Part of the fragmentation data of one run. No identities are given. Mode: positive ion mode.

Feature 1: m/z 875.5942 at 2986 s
(297.3305,508)
(329.0391,182)
(353.0381,492)
(363.2792,306)
(376.2435,154)
(450.3867,218)
(577.3340,439)
(590.3281,163)
(593.3746,199)
(615.8743,148)
(663.6313,106)
(690.5808,808)
(692.3467,484)
(706.1461,208)
(721.5475,243)
(733.6978,106)
(734.6206,306)
(752.3484,143)
(756.1346,158)
(777.8003,203)
(788.6523,999)
(815.6205,448)
(817.3196,123)
(819.5961,281)
(834.8138,189)
(850.9331,153)
(853.2286,333)
(866.5190,594)

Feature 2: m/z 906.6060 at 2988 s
(184.1375,93)
(306.8506,100)
(354.9805,109)
(383.8843,64)
(410.1649,80)
(470.2248,157)
(478.3717,181)
(502.5257,249)
(528.4586,87)
(550.4603,95)
(606.5456,88)
(622.4912,74)
(625.3270,125)
(641.7084,188)
(642.5547,137)
(650.5588,107)
(664.6373,84)
(721.0596,66)
(722.2023,83)
(723.7288,92)
(846.4989,999)
(847.6115,876)
(848.7660,64)
(850.4780,142)
(875.7665,115)
(887.7499,115)
(888.6978,373)
(889.4941,365)

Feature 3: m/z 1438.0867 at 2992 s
(706.5763,985)
(707.7241,40)
(720.6059,158)
(730.6591,33)
(731.7214,46)
(732.6066,999)
(733.5577,40)
(746.6263,156)
(889.6940,58)
(915.6815,69)
(1379.1815,56)

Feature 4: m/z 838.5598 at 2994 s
(183.9026,205)
(311.3402,77)
(405.2311,44)
(590.7415,28)
(601.5962,35)
(653.5257,330)
(663.5680,43)
(740.6167,297)
(774.9357,84)
(779.5278,690)
(780.6757,67)
(793.7728,132)
(811.4702,86)
(820.6797,999)
(830.2479,46)
(835.3921,97)

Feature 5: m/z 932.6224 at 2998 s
(237.1714,66)
(279.2427,110)
(286.9289,830)
(384.1618,115)
(468.2734,43)
(551.4403,208)
(563.1033,111)
(572.3573,311)
(583.3148,76)
(627.5360,154)
(629.6602,123)
(671.6824,107)
(689.6919,340)
(704.3469,256)
(713.4874,134)
(732.6837,59)
(762.4915,114)
(765.3624,412)
(770.6084,141)
(848.4551,116)
(858.8026,90)
(872.5876,468)
(874.7821,586)
(877.6285,674)
(900.4453,98)
(914.7279,999)

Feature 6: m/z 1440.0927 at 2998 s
(706.5646,804)
(707.5510,891)
(708.5629,250)
(720.5928,106)
(721.5735,148)
(722.5985,32)
(732.5879,765)
(733.5642,999)
(734.5656,281)
(746.5789,121)
(747.5885,127)
(748.6572,36)
(889.5870,35)
(890.6140,66)
(915.7822,37)
(916.6655,65)
(917.7072,24)
(1380.1360,74)
(1381.1257,52)

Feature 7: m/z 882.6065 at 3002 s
(184.0618,700)
(243.9575,391)
(389.4658,652)
(416.2994,153)
(494.2862,424)
(500.3686,522)
(555.4817,301)
(616.3380,80)
(680.2183,710)
(745.5388,257)
(795.5790,587)
(822.4327,619)
(823.8528,423)
(864.9672,999)

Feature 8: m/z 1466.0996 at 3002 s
(732.5686,841)
(733.5670,999)
(734.5750,282)
(746.5915,118)
(747.5984,172)
(748.6055,55)
(915.7458,39)
(916.7648,60)
(917.7086,23)
(1406.1885,39)
(1407.1063,25)

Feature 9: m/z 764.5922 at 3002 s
(95.0857,21)
(124.9997,24)
(184.0731,999)
(185.0768,127)
(327.1562,121)
(339.2888,23)
(340.2930,38)
(345.1660,43)
(347.1813,27)
(624.5089,72)
(667.4551,620)

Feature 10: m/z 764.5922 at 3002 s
(184.0549,129)
(481.1116,24)
(623.6301,27)
(624.5556,530)
(625.5325,24)
(665.6077,22)
(667.5173,999)
(668.2377,34)
(707.6366,32)

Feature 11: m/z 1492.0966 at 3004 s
(479.3222,36)
(496.1801,38)
(706.5426,96)
(708.0485,70)
(708.6715,56)
(721.8542,58)
(732.6611,782)
(733.5823,66)
(734.7423,145)
(735.6870,60)
(746.7914,71)
(747.6530,90)
(756.7598,38)
(757.6270,117)
(758.7096,125)
(759.5380,261)
(760.6282,999)
(761.7349,56)
(773.5895,45)
(782.4508,50)
(783.6532,40)
(784.5891,122)
(785.5509,165)
(786.4962,141)
(817.6492,54)
(889.7322,57)
(943.6006,63)
(944.9640,31)

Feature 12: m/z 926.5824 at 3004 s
(283.1894,123)
(299.1003,52)
(323.0433,49)
(386.2724,60)
(481.4278,181)
(490.5344,57)
(542.6127,56)
(553.4327,48)
(569.2729,58)
(579.3745,51)
(584.6047,84)
(587.3804,94)
(606.3794,140)
(621.4481,62)
(666.7101,260)
(668.5334,85)
(685.4397,212)
(732.6782,999)
(746.7328,97)
(754.7832,62)
(764.6517,53)
(765.8354,140)
(809.4274,57)
(850.5403,69)
(851.8839,96)
(888.9900,78)
(908.5674,150)
(909.2993,293)

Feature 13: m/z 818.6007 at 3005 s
(184.1239,999)
(350.3654,178)
(355.2911,304)
(520.2931,668)
(635.7438,675)
(636.4844,474)
(720.6110,472)
(806.6736,512)

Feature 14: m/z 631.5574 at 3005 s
(271.2105,53)
(272.2987,77)
(273.2517,40)
(293.2450,20)
(341.2859,510)
(342.2925,999)
(343.2744,685)
(346.3211,25)

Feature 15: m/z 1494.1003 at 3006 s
(706.6207,194)
(732.5769,837)
(733.6379,999)
(734.5360,353)
(735.7723,59)
(746.7070,99)
(747.6191,60)
(748.3031,39)
(754.6444,47)
(758.3977,86)
(760.6053,705)
(761.6066,888)
(762.6310,473)
(774.5183,101)
(775.6224,194)
(785.6407,39)
(787.8685,103)
(788.9030,40)
(802.6566,49)
(845.8352,42)
(943.9454,45)
(945.7094,74)
(1127.9557,47)
(1140.0961,60)
(1227.7931,53)
(1349.3192,37)
(1434.0825,144)
(1435.0942,112)

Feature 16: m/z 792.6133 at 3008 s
(125.0000,27)
(146.9814,124)
(184.0729,999)
(185.0770,45)
(186.0776,22)
(214.8275,21)
(587.5044,25)
(609.4841,135)
(731.1275,21)
(733.4834,23)

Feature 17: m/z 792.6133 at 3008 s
(184.0096,304)
(522.5186,23)
(605.5690,40)
(607.6174,115)
(609.5342,147)
(651.6032,75)
(694.5754,48)
(733.4745,999)
(734.5986,91)
(774.7009,58)

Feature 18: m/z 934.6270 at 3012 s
(286.9247,134)
(288.0529,121)
(311.3664,134)
(535.2625,57)
(597.8436,60)
(629.6138,999)
(653.5438,90)
(666.6318,129)
(706.4729,72)
(723.5273,75)
(724.6666,102)
(771.5120,112)
(793.9224,55)
(796.2758,85)
(799.6708,128)
(874.5297,215)
(875.7803,56)
(876.8474,340)
(877.6572,59)
(889.5306,208)
(890.8284,100)
(892.3484,91)
(893.3687,93)
(902.2955,142)
(916.4785,574)
(917.1602,87)
(918.6227,68)
(934.6169,730)

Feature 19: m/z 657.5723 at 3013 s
(145.0666,26)
(161.1056,25)
(185.1823,33)
(201.0632,47)
(202.1198,41)
(203.1013,49)
(204.1751,39)
(205.1781,28)
(215.1844,27)
(216.1972,49)
(241.1526,34)
(242.1367,31)
(297.2368,34)
(298.2277,57)
(299.2949,37)
(316.2548,49)
(317.2887,26)
(341.2569,103)
(342.3355,172)
(343.3589,54)
(354.3020,60)
(371.2956,87)
(372.2716,227)
(373.2512,173)
(583.6318,36)
(601.6129,31)
(639.6266,37)
(657.5753,999)

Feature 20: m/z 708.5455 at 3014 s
(124.9998,25)
(184.0732,999)
(185.0768,264)
(186.0775,117)

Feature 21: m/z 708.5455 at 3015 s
(183.9595,999)
(184.9790,305)
(186.1057,124)
(691.6174,21)

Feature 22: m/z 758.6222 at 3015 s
(184.0162,999)
(185.0564,70)
(186.0047,49)
(281.0123,24)
(429.1172,22)
(503.0455,62)
(538.5502,30)
(573.4731,24)
(682.5701,248)
(699.4670,202)
(700.6130,237)
(701.5144,27)

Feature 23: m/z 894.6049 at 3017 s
(700.6479,280)
(711.7209,784)
(880.5410,999)

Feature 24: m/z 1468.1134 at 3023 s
(124.9999,45)
(184.0732,999)
(185.0769,197)
(186.0775,100)

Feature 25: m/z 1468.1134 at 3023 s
(732.5665,350)
(733.5607,835)
(734.5845,999)
(735.5929,660)
(736.6141,217)
(746.6957,46)
(747.6496,134)
(748.5709,123)
(749.6437,105)
(750.6472,34)
(917.7222,60)
(918.7108,44)
(1407.9730,33)
(1409.0565,55)

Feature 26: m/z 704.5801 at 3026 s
(183.9774,999)
(186.1885,83)
(533.2693,101)
(580.6406,110)
(581.8779,98)
(616.6296,121)
(686.6329,260)
(687.4381,248)

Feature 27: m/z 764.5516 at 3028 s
(184.0066,999)
(184.9267,22)
(480.2411,25)
(524.3190,94)
(623.6195,285)
(666.4871,349)
(705.6118,27)
(764.5538,55)

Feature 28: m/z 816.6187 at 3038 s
(184.0853,999)
(185.1867,38)
(294.1208,117)
(414.3861,27)
(477.3251,24)
(478.2436,149)
(518.4985,72)
(565.3945,69)
(575.3112,139)
(576.2222,83)
(578.3804,75)
(593.9816,73)
(711.4050,148)
(757.6368,77)
(762.8188,99)
(770.7288,67)
(781.7938,38)
(798.5626,292)
(814.3685,127)
(816.6246,335)

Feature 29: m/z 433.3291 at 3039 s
(98.9843,999)
(149.0233,22)
(208.9529,234)
(210.9499,300)
(212.9464,36)
(320.9191,49)
(322.9151,27)

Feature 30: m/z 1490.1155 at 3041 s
(732.5927,854)
(733.6529,31)
(746.6577,131)
(758.0085,46)
(758.6346,999)
(772.6404,149)
(915.7236,30)
(941.6741,54)
(1431.2303,61)

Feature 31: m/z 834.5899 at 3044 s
(184.0169,999)
(184.9947,236)
(186.1204,72)
(208.0409,30)
(549.4413,21)
(627.5453,23)
(649.7122,100)
(736.4951,57)
(747.7247,77)
(771.6554,23)
(774.6376,49)
(775.6210,92)

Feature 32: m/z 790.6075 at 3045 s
(184.0546,999)
(506.6158,46)
(522.5437,30)
(524.2754,182)
(603.7159,33)
(604.6755,112)
(605.5601,679)
(606.5339,30)
(607.4725,25)
(610.4610,122)
(628.6598,24)
(649.6165,213)
(663.5103,22)
(692.5051,340)
(731.4276,136)
(748.1825,26)
(758.4482,28)

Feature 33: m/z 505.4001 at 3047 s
(283.3280,114)
(372.7981,54)
(445.1306,197)
(446.3438,999)

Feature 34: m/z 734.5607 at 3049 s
(183.9931,999)
(184.9768,284)
(185.9986,113)
(482.3872,48)

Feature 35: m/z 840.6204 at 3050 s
(184.0216,122)
(370.8480,102)
(550.1133,192)
(606.8936,258)
(641.3390,339)
(655.4841,653)
(657.3888,864)
(683.5353,178)
(755.6191,999)
(756.4723,132)
(780.5701,949)
(781.5496,594)
(822.7603,719)

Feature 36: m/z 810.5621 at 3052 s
(184.0486,921)
(185.0643,339)
(189.1716,119)
(207.9865,527)
(262.0060,194)
(388.9895,25)
(467.5736,28)
(495.7207,148)
(519.7052,140)
(528.1949,83)
(536.3038,122)
(537.4514,123)
(554.1656,89)
(603.6558,858)
(611.6271,999)
(625.5707,471)
(629.7684,182)
(690.2297,63)
(709.4838,55)
(712.5747,187)
(714.1566,40)
(723.5702,380)
(750.4779,156)
(751.5323,89)
(780.3268,197)
(792.5791,675)
(793.6439,59)
(810.5580,644)

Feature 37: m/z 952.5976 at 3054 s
(262.2231,92)
(341.2654,34)
(487.3820,33)
(592.4952,151)
(598.5182,40)
(610.6284,397)
(612.4510,37)
(628.7142,196)
(629.3597,42)
(671.6155,32)
(691.6614,39)
(692.6016,999)
(693.5281,38)
(758.6885,595)
(782.7961,35)
(790.7576,44)
(812.6664,51)
(822.5458,54)
(865.7131,81)
(884.2078,40)
(894.0657,110)
(894.8676,100)
(917.6346,37)
(933.6310,78)
(934.9825,222)
(935.8361,150)
(942.0948,79)
(946.3472,60)

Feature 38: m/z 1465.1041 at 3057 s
(706.6176,72)
(732.5853,999)
(733.5918,369)
(746.6138,152)
(747.6140,58)
(758.6046,108)
(759.6443,62)
(915.6497,62)
(916.7557,21)
(941.6558,28)
(942.6725,42)
(1405.0743,22)
(1406.1334,25)

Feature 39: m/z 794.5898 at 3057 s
(184.0730,999)
(185.0766,116)
(186.0772,56)
(611.4084,103)

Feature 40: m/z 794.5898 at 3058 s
(485.2281,154)
(511.0739,75)
(528.5034,45)
(538.4303,401)
(611.4810,999)
(633.0039,142)
(735.4390,859)
(736.2380,89)
(749.3076,88)
(794.5935,96)

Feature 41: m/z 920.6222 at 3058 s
(283.2596,375)
(521.5076,362)
(618.1633,314)
(626.5325,806)
(638.3130,188)
(664.1420,231)
(734.4677,472)
(737.6846,304)
(803.9001,352)
(834.5133,542)
(861.4926,141)
(879.8239,215)
(888.9813,252)
(901.7218,999)
(902.9342,793)
(903.7701,150)

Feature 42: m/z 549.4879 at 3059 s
(163.0360,27)
(211.1292,36)
(219.1083,89)
(239.2586,56)
(265.2542,330)
(313.2889,30)
(460.9938,119)
(475.7360,40)
(495.4752,52)
(531.7282,36)
(549.4961,999)

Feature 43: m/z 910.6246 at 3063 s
(499.4462,827)
(650.8032,999)
(810.3004,499)
(844.9055,818)
(852.8595,700)
(903.2611,460)

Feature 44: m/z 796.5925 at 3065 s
(183.9671,492)
(361.2852,32)
(613.4775,138)
(737.4982,999)
(778.6677,32)

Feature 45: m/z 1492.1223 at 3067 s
(732.5892,809)
(733.5782,869)
(734.5759,190)
(746.5963,105)
(747.6217,141)
(748.6841,25)
(758.6270,809)
(759.5627,999)
(760.5657,248)
(772.5573,118)
(773.6104,143)
(774.5785,33)
(915.5858,47)
(916.6740,70)
(941.6700,46)
(942.6323,67)
(1432.0891,64)
(1433.1166,43)

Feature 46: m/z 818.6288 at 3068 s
(183.9620,779)
(425.1855,53)
(523.6220,58)
(576.5665,83)
(591.5563,74)
(605.6749,337)
(607.8237,57)
(610.3248,126)
(627.5303,103)
(631.6788,84)
(632.6406,130)
(633.6384,637)
(634.5883,136)
(635.5823,291)
(689.8685,129)
(691.6887,75)
(718.5912,79)
(720.6401,320)
(758.7926,252)
(759.5878,822)
(760.5638,999)
(761.2574,84)
(780.5760,175)
(782.5215,46)
(783.6426,64)
(789.1765,78)
(800.7028,458)
(801.6188,52)

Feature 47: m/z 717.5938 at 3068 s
(184.1269,999)
(185.2273,65)
(186.1774,27)
(535.5259,91)
(684.1426,52)
(700.7343,63)

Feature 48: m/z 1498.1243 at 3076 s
(690.4745,23)
(716.5605,56)
(732.5469,495)
(739.9181,46)
(740.5879,362)
(746.6484,112)
(754.5769,69)
(758.5895,407)
(765.6989,30)
(766.5809,999)
(772.6829,62)
(780.6389,118)
(782.5244,41)
(915.6166,64)
(941.5950,35)
(1439.1738,70)

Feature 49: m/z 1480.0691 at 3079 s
(719.8992,29)
(720.6295,855)
(721.5900,903)
(722.5724,186)
(732.6777,71)
(733.6929,62)
(734.6077,120)
(735.5555,107)
(736.6713,37)
(746.6678,74)
(747.5508,66)
(758.6027,902)
(759.5894,999)
(760.5499,243)
(761.6819,32)
(772.6144,105)
(773.5933,136)
(844.7120,24)
(903.9911,29)
(904.7057,50)
(905.7495,28)
(941.6187,76)
(942.7362,67)
(943.6146,31)
(1225.8801,85)
(1420.1178,119)
(1421.1586,38)
(1448.2135,40)

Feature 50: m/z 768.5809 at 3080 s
(184.0417,999)
(185.1703,526)
(186.0932,339)
(670.5334,683)
(709.7373,570)
(710.5361,446)
(750.5841,912)

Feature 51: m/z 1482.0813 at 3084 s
(468.3467,227)
(716.6666,201)
(720.6353,454)
(721.7026,914)
(722.5656,666)
(723.5747,681)
(732.6265,139)
(734.5254,200)
(735.5272,142)
(736.5283,144)
(737.7691,92)
(748.3181,247)
(749.5844,132)
(758.6005,401)
(759.6609,999)
(760.6042,853)
(761.7100,493)
(762.5173,114)
(766.6061,400)
(774.0446,146)
(904.4872,96)
(1129.9088,101)
(1225.9116,179)
(1226.9011,497)
(1227.7440,172)
(1421.9989,146)
(1449.2562,158)
(1450.3397,168)

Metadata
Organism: Homo sapiens
Mass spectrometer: LTQ Orbitrap Velos
Preparation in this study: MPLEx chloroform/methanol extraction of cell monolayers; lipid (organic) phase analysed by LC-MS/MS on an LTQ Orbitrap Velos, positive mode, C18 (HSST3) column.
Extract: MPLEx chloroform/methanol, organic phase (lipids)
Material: cultured lung cells, lipid extract
Strain: Calu-3
Method: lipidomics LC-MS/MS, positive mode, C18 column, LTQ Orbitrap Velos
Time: 12 h
Treatment: pandemic H1N1 influenza virus (Cal04)
Study: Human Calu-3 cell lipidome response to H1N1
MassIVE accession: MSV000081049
